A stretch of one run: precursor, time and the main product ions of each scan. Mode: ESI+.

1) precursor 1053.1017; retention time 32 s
No.|peak_mz|INTENSITY
1|121.066|11
2|132.097|14
3|170.053|5
4|171.016|6
5|220.035|11
6|685.071|9
7|922.008|100
8|922.926|5
9|923.007|27
10|924.023|10

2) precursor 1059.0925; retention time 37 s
No.|peak_mz|INTENSITY
1|91.053|4
2|103.049|5
3|117.901|5
4|121.063|90
5|122.065|17
6|138.090|100
7|139.095|12
8|140.092|3
9|204.044|5
10|226.024|7
11|784.527|5
12|922.010|47
13|923.013|19

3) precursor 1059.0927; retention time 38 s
No.|peak_mz|INTENSITY
1|93.067|5
2|100.961|4
3|103.051|9
4|109.843|4
5|121.063|65
6|121.085|9
7|122.065|12
8|138.091|100
9|139.095|7
10|156.111|5
11|171.056|4
12|752.436|4
13|922.009|26
14|922.151|5
15|923.017|11
16|924.008|3

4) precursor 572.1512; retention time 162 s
No.|peak_mz|INTENSITY
1|54.078|14
2|84.078|12
3|116.073|13
4|117.073|13
5|122.942|11
6|128.043|10
7|135.021|12
8|152.057|100
9|157.093|10
10|208.067|10
11|215.134|10
12|232.083|10
13|284.103|10
14|352.877|13
15|390.836|11
16|411.163|10
17|420.690|12
18|481.022|10

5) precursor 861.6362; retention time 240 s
No.|peak_mz|INTENSITY
1|138.059|12
2|193.087|15
3|229.046|12
4|297.131|13
5|311.174|16
6|385.271|15
7|468.207|13
8|576.005|14
9|582.061|12
10|604.149|17
11|722.867|17
12|834.356|15
13|839.261|17
14|840.223|14
15|859.578|12
16|859.642|13
17|859.875|12
18|861.629|100

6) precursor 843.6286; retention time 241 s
No.|peak_mz|INTENSITY
1|115.043|54
2|132.989|35
3|232.995|31
4|311.357|35
5|339.122|29
6|481.750|31
7|541.257|36
8|548.747|40
9|552.567|30
10|606.155|28
11|653.113|42
12|689.016|30
13|698.309|39
14|713.514|26
15|744.096|33
16|756.285|37
17|839.355|45
18|843.629|100

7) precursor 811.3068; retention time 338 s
No.|peak_mz|INTENSITY
1|122.101|14
2|158.912|11
3|178.015|11
4|184.079|11
5|192.038|12
6|196.942|11
7|250.086|11
8|332.855|12
9|370.201|14
10|380.045|11
11|387.154|11
12|409.164|12
13|425.138|100
14|425.219|14
15|426.138|41
16|427.137|24
17|429.184|11
18|548.830|12

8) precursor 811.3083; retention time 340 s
No.|peak_mz|INTENSITY
1|110.097|9
2|120.985|6
3|135.003|6
4|184.067|6
5|192.041|5
6|354.963|5
7|397.196|6
8|408.884|6
9|409.168|8
10|423.356|6
11|425.137|100
12|426.143|15
13|427.134|28
14|481.121|5
15|595.352|7
16|612.892|6
17|773.922|6
18|809.435|6

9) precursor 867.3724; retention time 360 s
No.|peak_mz|INTENSITY
1|184.076|2
2|184.168|1
3|215.831|2
4|293.091|1
5|411.356|2
6|413.273|1
7|437.193|5
8|450.329|2
9|452.318|2
10|453.168|100
11|454.173|24
12|454.245|3
13|455.168|12
14|456.067|2
15|456.171|2
16|456.857|1
17|603.533|2
18|674.214|1

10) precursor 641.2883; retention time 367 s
No.|peak_mz|INTENSITY
1|119.082|9
2|120.083|6
3|175.043|10
4|213.211|6
5|233.076|27
6|242.078|7
7|272.116|6
8|300.113|100
9|301.117|18
10|367.151|75
11|367.651|45
12|368.656|11
13|426.807|7
14|434.185|63
15|434.686|33
16|435.189|14
17|525.196|6
18|527.344|6

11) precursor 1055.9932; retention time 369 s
No.|peak_mz|INTENSITY
1|367.156|8
2|367.655|10
3|434.185|100
4|434.254|8
5|434.689|54
6|435.191|34
7|435.687|9
8|551.155|8
9|572.214|8
10|598.238|7
11|641.292|46
12|641.785|26
13|642.125|10
14|642.339|16
15|642.795|9
16|646.106|9
17|741.418|8
18|1052.890|9

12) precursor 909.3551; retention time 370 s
No.|peak_mz|INTENSITY
1|123.129|7
2|131.077|7
3|172.067|5
4|387.127|6
5|415.221|5
6|437.194|100
7|438.200|23
8|439.192|13
9|453.175|7
10|455.165|5
11|489.129|7
12|491.136|18
13|492.140|11
14|493.346|6
15|494.132|5
16|495.153|13
17|499.162|25
18|500.176|7

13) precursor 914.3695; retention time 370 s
No.|peak_mz|INTENSITY
1|215.776|16
2|434.268|13
3|437.194|100
4|437.260|14
5|438.195|51
6|438.283|14
7|439.198|27
8|439.255|13
9|495.149|19
10|497.154|14
11|498.148|21
12|498.609|16
13|499.166|98
14|500.161|22
15|647.091|14
16|648.877|18
17|725.152|17
18|733.074|14

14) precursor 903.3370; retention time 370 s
No.|peak_mz|INTENSITY
1|119.082|10
2|135.077|11
3|216.123|12
4|281.135|12
5|415.191|12
6|437.196|22
7|453.168|11
8|471.163|14
9|471.178|16
10|489.137|100
11|490.138|55
12|490.330|11
13|491.137|43
14|491.282|10
15|492.131|12
16|665.997|13
17|684.947|11
18|717.677|12

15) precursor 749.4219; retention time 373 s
No.|peak_mz|INTENSITY
1|123.120|10
2|182.969|12
3|184.074|18
4|227.137|9
5|300.168|10
6|335.100|9
7|336.231|11
8|356.185|11
9|357.156|10
10|376.184|10
11|416.233|11
12|437.194|100
13|438.193|26
14|495.888|10
15|531.896|10
16|537.264|12
17|632.045|11
18|703.271|10

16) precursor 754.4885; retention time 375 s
No.|peak_mz|INTENSITY
1|146.060|6
2|184.073|10
3|245.125|4
4|270.799|5
5|295.038|4
6|300.978|4
7|301.143|4
8|325.709|4
9|340.283|7
10|361.283|4
11|388.877|4
12|437.195|100
13|437.668|4
14|438.197|39
15|552.020|5
16|616.307|4
17|631.665|4
18|638.709|4

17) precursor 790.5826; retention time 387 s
No.|peak_mz|INTENSITY
1|117.087|23
2|184.075|100
3|186.074|13
4|202.032|12
5|233.170|12
6|267.265|23
7|294.123|12
8|352.290|12
9|421.269|12
10|474.201|13
11|504.307|12
12|545.023|12
13|564.248|13
14|597.139|12
15|605.553|36
16|605.621|13
17|606.555|15
18|607.550|17

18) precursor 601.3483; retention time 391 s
No.|peak_mz|INTENSITY
1|104.105|5
2|162.052|2
3|227.883|2
4|235.158|2
5|287.048|2
6|301.178|2
7|309.748|2
8|321.123|2
9|322.271|11
10|322.803|2
11|323.158|100
12|323.272|4
13|324.164|22
14|325.169|3
15|327.045|2
16|339.169|3
17|365.196|2
18|371.093|2

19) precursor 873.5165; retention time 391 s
No.|peak_mz|INTENSITY
1|184.073|6
2|187.025|5
3|207.989|5
4|274.996|5
5|335.155|11
6|336.155|5
7|353.165|8
8|372.726|6
9|412.010|5
10|425.174|6
11|539.264|12
12|592.911|6
13|595.332|100
14|595.400|5
15|596.339|32
16|597.336|15
17|599.497|6
18|613.333|6

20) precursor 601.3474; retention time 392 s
No.|peak_mz|INTENSITY
1|46.970|2
2|135.118|2
3|146.979|4
4|184.066|3
5|283.287|3
6|293.010|3
7|321.142|4
8|322.272|14
9|323.160|100
10|324.101|2
11|324.167|15
12|325.163|2
13|335.153|2
14|339.278|3
15|341.304|2
16|392.004|3
17|423.332|3
18|535.192|4

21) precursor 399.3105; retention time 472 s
No.|peak_mz|INTENSITY
1|93.070|12
2|96.089|15
3|109.063|23
4|111.032|17
5|124.998|12
6|141.072|15
7|153.100|13
8|158.001|13
9|184.070|15
10|197.079|17
11|205.124|18
12|253.201|13
13|290.324|16
14|295.160|19
15|313.203|16
16|328.250|16
17|365.154|12
18|399.306|100

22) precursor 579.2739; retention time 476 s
No.|peak_mz|INTENSITY
1|83.045|10
2|118.073|10
3|120.084|7
4|133.083|8
5|139.119|10
6|191.171|7
7|201.104|7
8|233.092|8
9|270.269|7
10|311.254|7
11|347.138|11
12|439.422|12
13|475.214|7
14|490.299|8
15|519.292|10
16|561.256|19
17|576.423|7
18|579.273|100

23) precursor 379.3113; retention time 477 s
No.|peak_mz|INTENSITY
1|96.086|9
2|125.002|8
3|133.099|6
4|145.088|8
5|154.150|9
6|156.033|7
7|168.066|7
8|176.066|7
9|177.162|7
10|181.164|7
11|182.081|17
12|185.167|7
13|195.088|16
14|196.093|7
15|202.159|7
16|321.240|7
17|324.208|8
18|379.312|100

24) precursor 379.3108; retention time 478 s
No.|peak_mz|INTENSITY
1|89.022|8
2|129.055|7
3|132.028|7
4|160.130|7
5|161.095|9
6|166.157|8
7|182.084|17
8|184.068|21
9|195.091|10
10|196.095|7
11|197.096|8
12|199.068|7
13|207.940|9
14|254.085|7
15|271.103|7
16|297.234|8
17|343.212|7
18|379.314|100

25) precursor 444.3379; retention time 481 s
No.|peak_mz|INTENSITY
1|83.080|15
2|84.077|24
3|108.999|21
4|123.116|17
5|147.058|15
6|155.069|19
7|171.022|20
8|194.016|19
9|195.011|16
10|195.961|17
11|229.148|17
12|265.192|17
13|289.187|17
14|339.239|19
15|370.365|18
16|407.194|17
17|426.289|16
18|444.337|100

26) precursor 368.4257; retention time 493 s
No.|peak_mz|INTENSITY
1|86.094|13
2|86.973|11
3|99.041|10
4|126.970|10
5|137.131|11
6|142.170|14
7|156.174|11
8|157.178|14
9|184.071|27
10|185.010|13
11|195.069|12
12|197.056|11
13|202.103|11
14|254.167|15
15|256.297|80
16|292.295|11
17|324.330|20
18|368.426|100

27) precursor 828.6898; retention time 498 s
No.|peak_mz|INTENSITY
1|116.852|8
2|124.998|7
3|146.984|6
4|181.935|6
5|184.072|100
6|252.267|8
7|263.221|6
8|264.270|8
9|266.281|6
10|305.981|11
11|384.392|7
12|509.202|7
13|630.619|9
14|633.648|7
15|648.632|14
16|649.626|11
17|689.648|8
18|811.685|6

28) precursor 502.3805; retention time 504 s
No.|peak_mz|INTENSITY
1|117.064|18
2|124.110|13
3|184.068|12
4|203.104|14
5|207.133|12
6|215.017|15
7|227.056|15
8|240.066|12
9|264.277|17
10|283.168|12
11|284.192|16
12|328.294|14
13|398.091|12
14|446.250|13
15|459.333|13
16|479.552|15
17|483.325|13
18|502.377|100

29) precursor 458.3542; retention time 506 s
No.|peak_mz|INTENSITY
1|109.100|22
2|130.062|19
3|132.078|22
4|137.047|21
5|145.057|25
6|156.073|20
7|173.014|19
8|181.051|20
9|206.053|24
10|261.161|19
11|280.988|21
12|281.885|22
13|311.247|21
14|381.332|21
15|419.251|19
16|439.340|19
17|456.411|21
18|458.352|100

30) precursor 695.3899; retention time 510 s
No.|peak_mz|INTENSITY
1|97.096|11
2|124.077|11
3|132.859|14
4|265.263|12
5|266.280|10
6|266.304|10
7|308.294|13
8|480.559|9
9|523.466|11
10|550.521|31
11|551.522|28
12|552.536|46
13|553.547|37
14|554.540|16
15|590.976|12
16|641.480|12
17|675.479|9
18|695.390|100

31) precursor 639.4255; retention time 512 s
No.|peak_mz|INTENSITY
1|155.107|20
2|163.107|15
3|174.096|17
4|180.141|15
5|202.091|15
6|203.110|17
7|212.065|19
8|219.174|100
9|220.175|25
10|229.149|15
11|264.267|69
12|265.269|23
13|300.329|15
14|302.113|15
15|495.404|25
16|583.354|15
17|585.363|19
18|639.419|54

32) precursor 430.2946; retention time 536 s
No.|peak_mz|INTENSITY
1|86.107|9
2|120.092|8
3|121.061|13
4|122.066|8
5|123.079|8
6|134.071|8
7|139.072|9
8|149.059|42
9|167.068|19
10|195.067|16
11|223.134|8
12|224.119|8
13|283.265|9
14|318.168|43
15|319.171|17
16|374.229|11
17|427.329|12
18|430.293|100

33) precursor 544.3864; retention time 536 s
No.|peak_mz|INTENSITY
1|133.063|12
2|151.072|14
3|161.060|19
4|162.062|8
5|179.069|33
6|180.073|8
7|189.056|10
8|190.058|6
9|190.123|5
10|197.081|16
11|207.065|51
12|208.068|7
13|225.076|100
14|226.077|19
15|243.090|5
16|264.124|7
17|304.110|6
18|434.251|7

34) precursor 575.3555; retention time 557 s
No.|peak_mz|INTENSITY
1|97.102|11
2|109.098|17
3|135.114|12
4|205.082|17
5|207.097|21
6|233.078|17
7|251.092|34
8|252.096|21
9|291.092|15
10|307.161|11
11|337.239|12
12|403.206|16
13|462.279|15
14|463.230|18
15|515.338|27
16|531.344|12
17|573.454|15
18|575.357|100

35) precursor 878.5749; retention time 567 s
No.|peak_mz|INTENSITY
1|184.071|49
2|283.998|30
3|323.181|22
4|415.174|81
5|416.178|42
6|435.395|20
7|471.237|50
8|527.301|100
9|528.301|25
10|581.235|42
11|583.364|17
12|603.530|21
13|637.301|53
14|638.299|18
15|639.311|18
16|731.409|24
17|749.437|37
18|808.578|22

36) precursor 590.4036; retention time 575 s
No.|peak_mz|INTENSITY
1|164.076|26
2|181.047|34
3|181.092|25
4|197.110|21
5|207.065|34
6|208.073|21
7|225.070|20
8|235.060|20
9|253.067|35
10|309.325|21
11|310.314|29
12|478.275|61
13|479.265|96
14|480.272|26
15|481.266|31
16|587.563|33
17|588.553|26
18|590.398|100

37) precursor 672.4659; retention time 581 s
No.|peak_mz|INTENSITY
1|132.099|15
2|180.093|12
3|189.085|16
4|193.119|9
5|205.085|17
6|217.084|16
7|233.081|18
8|243.079|10
9|261.075|10
10|279.087|100
11|279.128|12
12|280.089|15
13|297.097|30
14|298.100|13
15|336.142|14
16|353.159|20
17|558.300|12
18|559.342|11

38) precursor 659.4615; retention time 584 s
No.|peak_mz|INTENSITY
1|184.073|9
2|269.147|13
3|270.156|11
4|307.191|9
5|333.144|9
6|353.209|9
7|382.283|10
8|417.274|20
9|445.270|9
10|465.331|14
11|466.325|11
12|487.313|10
13|529.325|10
14|547.336|21
15|577.460|9
16|599.439|26
17|600.452|15
18|659.458|100

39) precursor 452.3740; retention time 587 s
No.|peak_mz|INTENSITY
1|85.059|16
2|109.065|17
3|109.098|22
4|136.111|34
5|138.120|15
6|153.058|15
7|156.101|15
8|164.107|23
9|171.009|24
10|189.017|20
11|210.113|21
12|216.749|15
13|228.121|23
14|301.139|59
15|313.897|18
16|413.267|100
17|414.268|36
18|414.298|19

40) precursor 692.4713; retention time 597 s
No.|peak_mz|INTENSITY
1|95.089|14
2|184.072|64
3|193.050|16
4|246.097|15
5|252.266|15
6|284.148|16
7|498.348|15
8|499.348|22
9|520.329|18
10|550.519|15
11|580.334|20
12|610.477|15
13|630.591|21
14|632.448|54
15|633.458|16
16|689.459|16
17|689.516|22
18|692.472|100

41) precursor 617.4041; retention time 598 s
No.|peak_mz|INTENSITY
1|87.043|13
2|112.115|13
3|174.144|13
4|177.088|20
5|178.079|12
6|221.140|15
7|279.162|13
8|310.326|14
9|333.211|12
10|375.159|13
11|393.158|12
12|438.250|12
13|439.379|14
14|505.278|19
15|506.285|15
16|576.409|14
17|615.595|19
18|617.404|100

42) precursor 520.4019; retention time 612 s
No.|peak_mz|INTENSITY
1|149.095|30
2|190.120|36
3|191.110|26
4|194.201|10
5|220.134|11
6|232.137|17
7|235.167|10
8|237.106|18
9|250.144|100
10|251.146|14
11|255.151|10
12|265.280|11
13|278.135|23
14|296.151|19
15|364.274|11
16|408.274|23
17|518.525|10
18|520.401|35

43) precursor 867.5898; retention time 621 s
No.|peak_mz|INTENSITY
1|101.069|17
2|184.068|24
3|327.174|17
4|372.179|41
5|373.174|17
6|390.192|100
7|391.195|26
8|392.200|18
9|397.144|16
10|446.263|25
11|506.268|23
12|506.300|26
13|562.348|17
14|600.504|17
15|605.391|19
16|605.540|23
17|607.431|19
18|792.577|31

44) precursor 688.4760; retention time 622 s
No.|peak_mz|INTENSITY
1|205.083|30
2|233.081|50
3|251.093|91
4|269.100|31
5|270.108|16
6|306.130|12
7|308.151|13
8|311.114|16
9|325.171|29
10|437.296|12
11|498.342|12
12|516.330|19
13|549.487|19
14|626.443|13
15|628.451|12
16|631.422|12
17|686.453|51
18|688.474|100

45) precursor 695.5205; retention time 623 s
No.|peak_mz|INTENSITY
1|182.078|5
2|228.136|6
3|246.150|6
4|256.135|12
5|258.144|5
6|274.147|7
7|292.155|7
8|302.142|14
9|320.150|100
10|321.152|15
11|338.159|6
12|376.213|11
13|377.213|6
14|394.223|6
15|395.222|8
16|692.449|5
17|693.445|5
18|693.477|6

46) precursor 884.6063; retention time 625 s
No.|peak_mz|INTENSITY
1|111.118|4
2|125.080|4
3|184.072|9
4|283.065|5
5|294.219|4
6|305.983|20
7|306.984|7
8|346.167|4
9|377.118|4
10|594.471|4
11|603.542|5
12|675.635|4
13|703.661|5
14|757.554|4
15|864.663|4
16|882.485|8
17|882.731|6
18|884.609|100

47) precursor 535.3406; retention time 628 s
No.|peak_mz|INTENSITY
1|111.115|13
2|145.124|18
3|147.015|14
4|225.125|13
5|248.175|11
6|276.111|12
7|281.297|35
8|281.331|12
9|282.278|100
10|283.280|18
11|299.303|23
12|300.326|11
13|307.111|19
14|334.347|13
15|364.182|29
16|419.223|12
17|444.220|11
18|533.388|12

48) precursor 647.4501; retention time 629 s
No.|peak_mz|INTENSITY
1|128.077|4
2|184.077|4
3|233.080|5
4|235.064|4
5|235.172|4
6|249.159|4
7|253.071|7
8|262.255|8
9|264.267|10
10|407.202|4
11|423.202|8
12|535.323|19
13|535.409|4
14|535.458|4
15|536.330|10
16|588.555|4
17|644.512|4
18|647.450|100

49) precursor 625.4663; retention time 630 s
No.|peak_mz|INTENSITY
1|116.088|14
2|163.079|14
3|164.078|15
4|180.971|15
5|181.050|59
6|181.085|17
7|207.062|51
8|209.083|45
9|210.080|17
10|226.084|14
11|235.058|24
12|239.060|16
13|253.071|100
14|254.075|22
15|264.266|19
16|309.234|15
17|320.229|15
18|382.214|16

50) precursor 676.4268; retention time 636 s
No.|peak_mz|INTENSITY
1|121.101|27
2|165.116|20
3|173.148|22
4|195.000|21
5|233.122|19
6|243.233|22
7|252.263|22
8|335.197|51
9|336.190|22
10|409.272|19
11|466.333|20
12|536.514|25
13|567.392|20
14|595.468|33
15|673.502|100
16|673.674|21
17|674.504|70
18|676.424|90

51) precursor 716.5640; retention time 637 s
No.|peak_mz|INTENSITY
1|184.071|41
2|252.267|14
3|254.251|14
4|264.268|100
5|265.072|15
6|265.270|23
7|282.276|23
8|506.491|18
9|518.492|58
10|519.491|17
11|520.504|12
12|536.502|40
13|537.507|9
14|577.520|27
15|578.531|17
16|658.462|19
17|662.383|11
18|698.559|11

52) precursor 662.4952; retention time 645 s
No.|peak_mz|INTENSITY
1|101.066|13
2|131.068|19
3|157.118|13
4|214.254|15
5|265.069|14
6|305.252|14
7|310.315|14
8|397.271|15
9|520.519|14
10|550.368|27
11|552.345|23
12|603.470|13
13|630.656|13
14|659.447|20
15|659.508|14
16|660.467|17
17|660.639|21
18|662.500|100

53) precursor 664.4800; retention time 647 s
No.|peak_mz|INTENSITY
1|117.097|11
2|133.087|11
3|207.101|17
4|225.110|12
5|284.728|12
6|297.093|13
7|311.296|13
8|440.223|13
9|466.316|11
10|474.399|14
11|492.329|14
12|550.372|18
13|552.348|24
14|553.355|14
15|661.484|14
16|662.496|100
17|662.623|17
18|664.478|40

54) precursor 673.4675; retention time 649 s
No.|peak_mz|INTENSITY
1|99.077|11
2|127.892|11
3|155.104|11
4|177.082|10
5|178.095|10
6|184.070|12
7|280.100|10
8|281.108|12
9|377.858|14
10|431.197|9
11|439.232|11
12|465.334|13
13|537.438|10
14|561.339|14
15|615.498|9
16|616.445|9
17|671.489|22
18|673.468|100

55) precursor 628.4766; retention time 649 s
No.|peak_mz|INTENSITY
1|107.046|14
2|121.062|16
3|125.020|14
4|125.098|14
5|149.059|34
6|167.070|27
7|177.053|21
8|193.046|19
9|221.044|44
10|223.059|20
11|239.055|100
12|239.097|16
13|241.071|31
14|295.114|16
15|297.278|14
16|341.021|17
17|394.372|14
18|625.537|20

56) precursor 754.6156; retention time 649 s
No.|peak_mz|INTENSITY
1|86.093|4
2|124.997|4
3|168.859|4
4|181.047|13
5|184.073|100
6|207.063|4
7|209.081|8
8|253.070|41
9|271.082|7
10|305.100|6
11|322.128|4
12|323.113|17
13|324.117|7
14|361.270|5
15|365.127|5
16|383.210|4
17|570.532|6
18|695.500|4

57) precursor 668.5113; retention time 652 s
No.|peak_mz|INTENSITY
1|163.145|10
2|184.082|11
3|187.069|11
4|207.102|18
5|213.110|10
6|224.244|13
7|227.126|11
8|235.097|17
9|239.984|11
10|251.091|16
11|253.139|11
12|262.067|13
13|264.268|10
14|279.089|100
15|280.091|17
16|297.100|16
17|311.293|21
18|456.378|12

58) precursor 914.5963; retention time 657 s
No.|peak_mz|INTENSITY
1|101.065|10
2|107.968|11
3|118.093|10
4|146.978|15
5|332.185|9
6|336.004|9
7|352.123|9
8|378.198|11
9|381.157|15
10|418.193|16
11|551.342|14
12|667.486|9
13|780.539|18
14|854.573|13
15|855.574|12
16|856.599|18
17|911.637|14
18|914.597|100

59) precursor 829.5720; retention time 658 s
No.|peak_mz|INTENSITY
1|124.087|25
2|184.071|39
3|264.267|23
4|298.102|17
5|334.167|18
6|335.175|16
7|337.298|17
8|341.313|16
9|346.174|16
10|384.262|22
11|645.497|35
12|647.501|21
13|649.527|18
14|714.475|16
15|770.488|21
16|810.688|20
17|827.595|19
18|829.571|100

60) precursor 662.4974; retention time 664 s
No.|peak_mz|INTENSITY
1|109.101|11
2|127.082|11
3|163.143|11
4|177.112|11
5|337.168|9
6|353.284|10
7|420.314|16
8|421.311|11
9|436.230|9
10|438.254|9
11|491.365|9
12|534.337|11
13|549.534|10
14|550.373|16
15|551.376|14
16|601.448|12
17|660.643|15
18|662.499|100

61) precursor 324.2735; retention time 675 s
No.|peak_mz|INTENSITY
1|52.897|12
2|99.015|21
3|100.017|14
4|112.020|12
5|126.044|9
6|142.066|9
7|154.071|8
8|162.101|8
9|208.093|13
10|210.108|14
11|214.138|15
12|224.145|11
13|267.174|10
14|277.123|13
15|282.313|13
16|285.216|9
17|305.144|14
18|324.271|100

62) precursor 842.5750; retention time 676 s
No.|peak_mz|INTENSITY
1|120.102|9
2|124.086|10
3|146.067|8
4|169.847|8
5|200.124|9
6|291.123|13
7|300.164|9
8|328.162|9
9|346.165|20
10|347.166|17
11|364.182|19
12|365.182|12
13|599.496|10
14|782.558|15
15|783.558|13
16|824.127|9
17|839.628|11
18|842.574|100

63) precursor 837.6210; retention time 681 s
No.|peak_mz|INTENSITY
1|184.070|12
2|255.164|11
3|272.159|13
4|295.115|15
5|300.161|19
6|318.171|23
7|328.156|9
8|346.166|100
9|347.170|35
10|364.175|93
11|365.179|25
12|458.295|10
13|476.305|27
14|661.465|9
15|780.553|13
16|781.553|8
17|782.578|12
18|834.538|11

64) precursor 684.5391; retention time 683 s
No.|peak_mz|INTENSITY
1|192.137|12
2|205.109|14
3|225.075|100
4|239.096|21
5|243.084|13
6|264.273|15
7|265.119|15
8|281.048|20
9|285.010|16
10|341.026|18
11|342.012|17
12|355.068|31
13|355.212|20
14|359.025|19
15|430.084|17
16|431.080|14
17|617.491|15
18|681.412|20

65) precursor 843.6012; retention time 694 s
No.|peak_mz|INTENSITY
1|101.069|24
2|110.068|24
3|184.074|40
4|203.124|25
5|309.133|27
6|336.141|25
7|346.168|44
8|364.173|34
9|417.279|24
10|620.350|25
11|737.693|28
12|765.402|25
13|780.553|26
14|781.700|24
15|782.566|29
16|784.583|29
17|840.500|24
18|843.599|100

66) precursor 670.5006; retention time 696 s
No.|peak_mz|INTENSITY
1|113.092|4
2|177.125|4
3|203.067|4
4|215.113|4
5|233.228|4
6|251.155|4
7|311.290|5
8|327.210|4
9|337.240|5
10|372.871|4
11|403.188|4
12|446.248|8
13|558.377|25
14|559.381|10
15|563.336|4
16|629.379|5
17|667.580|4
18|670.500|100

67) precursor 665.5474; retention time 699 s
No.|peak_mz|INTENSITY
1|121.063|21
2|147.119|8
3|174.126|15
4|175.131|7
5|177.126|8
6|189.204|10
7|204.138|100
8|248.095|7
9|248.130|14
10|250.144|10
11|258.113|8
12|276.122|95
13|277.124|41
14|282.296|7
15|294.134|32
16|295.133|8
17|662.461|9
18|663.461|8

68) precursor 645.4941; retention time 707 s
No.|peak_mz|INTENSITY
1|121.065|9
2|192.990|9
3|193.087|10
4|264.268|9
5|267.116|12
6|321.270|11
7|337.232|9
8|353.217|9
9|391.273|10
10|440.138|9
11|559.556|10
12|575.474|10
13|576.503|21
14|577.539|10
15|578.498|9
16|608.424|100
17|608.586|9
18|643.369|9

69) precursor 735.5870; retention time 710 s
No.|peak_mz|INTENSITY
1|164.005|31
2|184.076|39
3|279.131|19
4|335.275|13
5|363.260|17
6|381.127|14
7|391.260|100
8|392.263|56
9|409.276|20
10|465.385|14
11|521.396|69
12|522.400|38
13|540.442|13
14|575.492|16
15|597.485|17
16|652.529|13
17|695.462|14
18|735.592|21

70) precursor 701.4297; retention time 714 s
No.|peak_mz|INTENSITY
1|97.064|5
2|109.100|6
3|126.883|6
4|153.043|6
5|184.073|33
6|219.170|6
7|223.069|9
8|228.149|10
9|285.004|5
10|333.201|6
11|356.060|6
12|633.498|6
13|645.366|100
14|645.512|8
15|646.370|36
16|647.376|9
17|657.554|5
18|698.603|6

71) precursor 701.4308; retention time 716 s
No.|peak_mz|INTENSITY
1|184.073|31
2|203.184|5
3|225.045|5
4|299.060|5
5|333.204|5
6|337.273|6
7|339.296|5
8|371.100|4
9|511.256|5
10|512.271|5
11|569.349|5
12|581.907|5
13|586.437|5
14|625.392|5
15|631.521|4
16|645.370|100
17|646.370|61
18|647.376|16

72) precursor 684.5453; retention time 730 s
No.|peak_mz|INTENSITY
1|63.030|14
2|149.059|14
3|178.119|14
4|193.054|16
5|195.065|21
6|221.041|47
7|223.063|13
8|233.071|14
9|239.056|100
10|240.061|32
11|240.263|15
12|241.064|13
13|295.120|15
14|298.156|14
15|314.150|16
16|317.206|14
17|351.171|19
18|619.524|17

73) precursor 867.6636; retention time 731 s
No.|peak_mz|INTENSITY
1|277.103|15
2|305.103|13
3|311.068|16
4|323.110|100
5|324.119|21
6|325.135|11
7|344.166|13
8|360.144|14
9|362.163|49
10|379.172|17
11|380.170|19
12|397.185|13
13|435.233|15
14|436.236|19
15|509.308|20
16|569.340|12
17|690.450|13
18|796.516|12

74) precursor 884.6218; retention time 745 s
No.|peak_mz|INTENSITY
1|117.090|8
2|118.084|15
3|146.091|11
4|149.131|9
5|226.948|8
6|260.968|10
7|309.328|8
8|325.096|16
9|328.228|8
10|338.136|8
11|354.165|8
12|374.160|23
13|375.158|8
14|393.173|10
15|394.179|8
16|627.534|9
17|881.876|10
18|884.622|100

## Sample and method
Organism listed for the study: Homo sapiens
MS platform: maXis
Study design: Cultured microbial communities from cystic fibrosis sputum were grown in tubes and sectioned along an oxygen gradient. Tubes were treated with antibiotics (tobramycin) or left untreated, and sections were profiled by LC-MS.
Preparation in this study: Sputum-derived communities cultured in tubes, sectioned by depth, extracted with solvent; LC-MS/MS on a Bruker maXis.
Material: sputum culture section
Treatment: tobramycin
Project: 3D WinCF Tubes
